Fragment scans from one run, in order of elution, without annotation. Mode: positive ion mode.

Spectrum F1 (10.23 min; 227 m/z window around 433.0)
55.055;100,56.058;5,57.070;6,82.073;13,83.057;13,83.093;28,100.079;11,100.116;91,101.118;6,111.044;16,
182.154;19,209.165;6,210.149;37,213.178;6,227.176;13,228.160;9,242.175;10,337.212;9,343.307;12,369.239;8,
389.812;7,423.247;7

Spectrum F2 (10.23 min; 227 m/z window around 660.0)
55.055;11,83.093;14,100.079;6,100.116;100,101.118;7,110.060;4,111.044;11,112.076;4,127.087;3,128.071;12,
139.087;8,140.071;6,182.154;49,183.157;6,209.165;21,210.149;31,211.153;4,226.192;6

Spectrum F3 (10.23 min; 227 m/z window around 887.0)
83.093;4,89.066;5,100.116;41,128.071;7,139.087;7,182.154;12,209.165;70,210.149;100,211.153;12,226.192;13,
227.176;8,228.160;14,309.254;8,326.280;18,336.228;20,337.212;6,343.307;7,435.333;9,452.360;8,453.340;7,
552.448;7,679.513;4

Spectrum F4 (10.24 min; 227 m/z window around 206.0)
50.016;14,51.023;61,53.039;38,55.055;5,65.039;5,77.041;36,78.051;13,91.059;7,94.046;5,95.054;100,
96.057;7,100.116;28,105.046;38,109.065;6,141.001;82,142.004;5,142.996;4

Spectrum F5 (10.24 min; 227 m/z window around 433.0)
55.055;100,57.070;6,59.061;6,82.073;13,83.057;13,83.093;28,100.079;11,100.116;93,101.118;6,111.044;15,
182.154;19,209.165;6,210.149;40,227.176;14,228.160;9,242.175;11,276.728;7,337.212;9,343.307;12,369.238;10,
389.812;14,423.247;7

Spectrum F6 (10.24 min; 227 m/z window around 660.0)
55.055;9,83.093;15,100.079;6,100.116;100,101.118;6,110.060;4,111.044;12,112.076;3,127.087;3,128.071;12,
139.087;8,140.071;6,182.154;47,183.158;6,209.165;21,210.149;34,211.152;4,226.191;6

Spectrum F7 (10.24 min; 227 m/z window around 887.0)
100.116;38,128.071;7,139.087;6,140.071;4,182.154;12,209.165;71,210.149;100,211.153;13,226.192;13,227.176;8,
228.160;15,309.254;9,326.280;19,336.228;19,337.212;7,337.232;4,343.307;7,435.333;9,436.312;4,452.360;8,
453.341;8,552.449;7

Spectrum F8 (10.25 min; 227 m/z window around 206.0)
50.016;14,51.023;67,52.027;3,53.039;34,55.055;4,65.039;5,77.041;40,78.051;12,81.041;4,81.077;3,
91.059;5,94.046;5,95.054;100,96.057;7,100.116;22,105.046;40,109.065;4,141.001;77,142.004;4,142.996;4

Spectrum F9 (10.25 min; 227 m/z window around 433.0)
55.055;100,57.070;6,59.061;6,82.073;12,83.057;13,83.093;30,100.079;11,100.116;92,101.118;5,111.044;16,
182.154;20,210.149;35,227.176;10,228.160;8,242.175;8,276.728;6,337.212;8,343.307;10,369.239;7,389.812;15,
390.314;6,423.246;7

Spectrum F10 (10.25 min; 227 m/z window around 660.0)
55.055;11,83.093;14,100.079;6,100.116;100,101.118;6,110.060;4,111.044;11,112.076;3,127.087;3,128.071;11,
139.087;7,140.071;5,182.154;47,183.158;5,209.165;21,210.149;32,211.153;5,226.191;6

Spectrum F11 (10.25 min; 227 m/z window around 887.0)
100.116;42,128.071;7,139.087;7,140.071;4,182.154;13,209.165;72,210.149;100,211.152;13,226.191;13,227.176;8,
228.160;15,309.254;9,326.280;17,336.228;20,337.212;6,337.232;4,343.307;7,435.333;8,436.318;4,452.360;8,
453.340;7,552.448;7

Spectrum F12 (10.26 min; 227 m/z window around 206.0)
50.016;16,51.023;75,52.027;3,53.039;35,55.055;4,65.039;4,77.041;45,78.051;12,81.041;4,91.060;4,
94.046;4,95.054;100,96.057;6,100.116;18,105.046;40,109.065;3,141.001;77,142.004;4,142.996;4

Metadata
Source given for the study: Air samples (PM2.5)
Acquired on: Q Exactive HF-X
Preparation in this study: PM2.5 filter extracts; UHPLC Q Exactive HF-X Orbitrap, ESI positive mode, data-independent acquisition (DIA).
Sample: material: PM2.5 air sample; setting: ambient air, Maldives; method: Q Exactive HF-X Orbitrap, ESI positive, DIA
Dataset: MCOH LC-Orbitrap HRMS ESI+ POC Dataset
Tags: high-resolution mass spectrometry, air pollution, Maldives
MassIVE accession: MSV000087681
